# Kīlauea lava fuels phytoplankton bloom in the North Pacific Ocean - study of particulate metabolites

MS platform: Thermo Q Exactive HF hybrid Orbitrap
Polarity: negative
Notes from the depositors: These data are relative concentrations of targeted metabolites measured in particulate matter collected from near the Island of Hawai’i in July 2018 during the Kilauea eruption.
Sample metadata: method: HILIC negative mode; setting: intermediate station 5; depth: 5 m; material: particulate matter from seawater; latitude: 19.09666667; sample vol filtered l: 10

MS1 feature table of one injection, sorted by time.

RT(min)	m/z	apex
12.41	254.8823	8.9e4
12.41	168.8356	5.2e4
12.42	335.0990	1.9e5
12.42	202.0030	8.7e4
12.42	84.0078	7.8e4
12.42	96.9534	7.5e4
12.42	210.9318	5.7e4
12.44	129.0911	7.6e4
12.44	205.9887	6.5e4
12.45	433.0759	1.8e5
12.45	132.0557	9.3e4
12.45	63.9995	6.0e4
12.45	121.9547	4.6e4
12.47	375.1191	2.4e5
12.47	435.0742	1.9e5
12.48	388.1233	1.7e5
12.48	399.1553	1.4e5
12.48	355.1541	9.1e4
12.48	256.2364	7.9e4
12.48	128.8913	5.8e4
12.50	60.8694	3.1e5
12.50	61.0270	1.8e5
12.50	377.0864	1.3e5
12.50	171.1384	8.4e4
12.50	87.0076	7.4e4
12.50	172.8298	6.6e4
12.50	228.0701	6.0e4
12.50	103.0390	5.8e4
12.51	341.1093	3.3e5
12.51	110.9842	8.6e4
12.51	129.0546	7.3e4
12.51	411.0960	6.4e4
12.51	128.8997	6.0e4
12.53	60.9666	1.4e5
12.53	227.7061	1.1e5
12.53	61.0108	9.1e4
12.54	61.0168	1.7e5
12.54	60.9571	1.2e5
12.54	212.8728	4.5e4
12.56	103.9978	4.3e4
12.58	60.9730	1.1e5
12.58	98.0236	5.3e4
12.59	107.0352	2.0e5
12.61	147.0290	8.5e4
12.62	429.1256	2.7e5
12.62	155.9996	1.8e5
12.62	350.8676	1.6e5
12.62	61.0096	8.4e4
12.62	140.9647	7.3e4
12.64	171.1384	6.4e4
12.65	60.9799	1.1e5
12.65	270.0661	8.7e4
12.65	103.9884	8.0e4
12.65	130.9827	7.4e4
12.65	223.7980	6.2e4
12.65	168.9160	6.2e4
12.67	60.9748	7.4e4
12.67	218.9699	4.2e4
12.68	61.0092	9.9e4
12.68	172.0096	9.6e4
12.68	88.0393	7.6e4
12.70	114.9352	2.8e5
12.70	131.0340	2.0e5
12.70	237.0617	1.1e5
12.70	112.9845	5.6e4
12.73	161.0448	8.0e4
12.73	115.0026	7.3e4
12.74	61.0359	1.2e5
12.74	98.0236	6.6e4
12.74	157.0002	4.9e4
12.78	264.9432	6.4e4
12.78	312.8972	6.0e4
12.79	170.8326	6.5e4
12.81	115.0390	1.2e5
12.81	135.9817	6.8e4
12.84	60.9772	9.5e4
12.84	170.9963	7.3e4
12.84	87.0076	6.1e4
12.85	78.9579	1.0e5
12.85	256.2366	7.5e4
12.85	207.9528	6.3e4
12.87	284.2680	8.0e4
12.87	168.8356	5.8e4
12.88	60.9755	9.7e4
12.90	109.0397	1.1e5
12.90	60.9793	9.9e4
12.90	60.9728	8.4e4
12.90	154.9467	5.7e4
12.91	214.0815	1.7e5
12.91	110.9842	7.5e4
12.91	169.8334	7.1e4
12.93	112.9981	5.1e4
12.93	211.2818	4.9e4
12.94	160.9785	1.6e5
12.94	61.0274	1.4e5
12.94	85.0283	8.8e4
12.94	61.0093	8.6e4
12.96	107.0352	2.3e5
12.96	60.9667	1.5e5
12.96	223.7980	7.3e4
